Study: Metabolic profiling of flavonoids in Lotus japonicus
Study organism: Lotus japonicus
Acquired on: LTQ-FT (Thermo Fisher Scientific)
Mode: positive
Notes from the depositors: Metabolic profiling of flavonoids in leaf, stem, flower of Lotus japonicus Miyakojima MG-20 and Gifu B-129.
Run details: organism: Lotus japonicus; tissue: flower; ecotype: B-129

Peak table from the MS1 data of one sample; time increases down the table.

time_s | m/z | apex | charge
1669 | 380.1931 | 3.4e4 | -
1669 | 271.1856 | 2.6e4 | -
1670 | 398.2038 | 5.2e4 | -
1671 | 644.3159 | 4.5e4 | 1
1671 | 403.1591 | 2.7e4 | -
1672 | 281.1718 | 3.1e4 | -
1673 | 404.1567 | 3.3e4 | -
1673 | 283.1187 | 2.5e4 | 2
1674 | 549.2656 | 1.2e5 | 1
1674 | 409.1122 | 5.2e4 | -
1674 | 372.0646 | 3.6e4 | -
1674 | 546.2572 | 3.2e4 | 2
1674 | 650.2688 | 2.9e4 | -
1675 | 527.2834 | 1.4e5 | 1
1675 | 371.2291 | 9.6e4 | 1
1675 | 409.1852 | 6.1e4 | 1
1675 | 414.6879 | 4.0e4 | 2
1675 | 283.1189 | 3.0e4 | 2
1675 | 413.0914 | 2.6e4 | -
1681 | 411.2006 | 3.8e4 | -
1686 | 406.1660 | 1.1e5 | -
1686 | 367.1977 | 2.6e4 | -
1687 | 261.1319 | 3.1e4 | -
1688 | 286.1272 | 6.7e4 | -
1689 | 376.0341 | 2.4e4 | -
1690 | 295.2684 | 4.1e4 | -
1691 | 252.2179 | 5.5e4 | -
1692 | 1124.6891 | 9.5e4 | 1
1692 | 300.2029 | 2.5e4 | -
1693 | 814.9921 | 3.1e4 | 1
1693 | 372.0646 | 2.9e4 | -
1693 | 411.1643 | 4.8e4 | -
1693 | 652.3207 | 4.0e4 | 1
1693 | 406.2089 | 3.3e4 | -
1694 | 1123.6858 | 1.5e5 | -
1694 | 527.2834 | 1.2e5 | 1
1696 | 549.2655 | 8.6e4 | 1
1696 | 611.2687 | 7.5e4 | 1
1696 | 250.2103 | 4.4e4 | -
1696 | 902.2613 | 4.3e4 | 1
1696 | 757.2225 | 3.4e4 | 1
1696 | 924.2442 | 2.7e4 | -
1697 | 370.1124 | 2.9e4 | -
1698 | 365.1569 | 4.1e4 | -
1701 | 811.4225 | 6.4e4 | -
1702 | 252.2179 | 5.3e4 | -
1702 | 641.1746 | 3.5e4 | 1
1705 | 305.1583 | 3.3e4 | -
1706 | 261.1319 | 3.5e4 | -
1706 | 267.2370 | 2.9e4 | -
1707 | 422.1975 | 2.6e4 | -
1709 | 633.1462 | 1.3e5 | 1
1709 | 250.2104 | 5.1e4 | -
1709 | 305.5820 | 4.7e4 | 2
1710 | 305.5827 | 5.4e4 | 2
1710 | 305.5839 | 4.1e4 | 2
1711 | 873.2122 | 3.3e4 | 1
1711 | 930.9556 | 2.4e4 | -
1712 | 770.3062 | 5.7e4 | -
1713 | 787.2343 | 5.5e4 | 1
1713 | 547.0463 | 4.3e4 | -
1713 | 849.3500 | 2.9e4 | 1
1714 | 845.2404 | 4.7e4 | 1
1714 | 378.0311 | 2.9e4 | -
1714 | 329.1585 | 2.3e4 | -
1715 | 280.0828 | 7.2e4 | -
1715 | 504.1219 | 2.6e4 | -
1716 | 620.1428 | 9.3e4 | 2
1716 | 252.2180 | 5.7e4 | -
1716 | 770.2228 | 4.2e4 | 2
1716 | 783.1161 | 3.6e4 | 1
1716 | 376.0342 | 3.4e4 | -
1716 | 544.0539 | 2.7e4 | -
1716 | 647.1497 | 2.6e4 | 1
1716 | 527.1170 | 2.3e4 | 2
1717 | 263.0537 | 1.5e5 | 1
1717 | 500.1100 | 1.3e5 | 2
1717 | 635.1666 | 1.2e5 | 2
1717 | 515.1337 | 9.1e4 | 2
1717 | 380.0776 | 6.6e4 | 2
1717 | 765.1665 | 6.5e4 | 1
1717 | 755.1994 | 3.8e4 | 2
1717 | 498.1631 | 3.4e4 | -
1717 | 307.1765 | 2.9e4 | -
1717 | 395.1011 | 2.8e4 | -
1717 | 643.1527 | 2.6e4 | 2
1718 | 503.1185 | 1.0e5 | -
1718 | 650.1901 | 6.3e4 | 2
1718 | 662.1733 | 4.5e4 | 2
1718 | 258.0983 | 4.4e4 | -
1718 | 533.1662 | 2.6e4 | 1
1718 | 930.4533 | 2.5e4 | 1
1719 | 545.0474 | 6.7e4 | 1
1719 | 658.1763 | 3.1e4 | 2
1719 | 813.1635 | 2.8e4 | 1
1719 | 677.1970 | 2.7e4 | 2
1719 | 505.0948 | 2.6e4 | -
1719 | 530.1572 | 2.4e4 | 2
1720 | 543.0504 | 1.2e5 | -
1720 | 535.0563 | 8.3e4 | 1
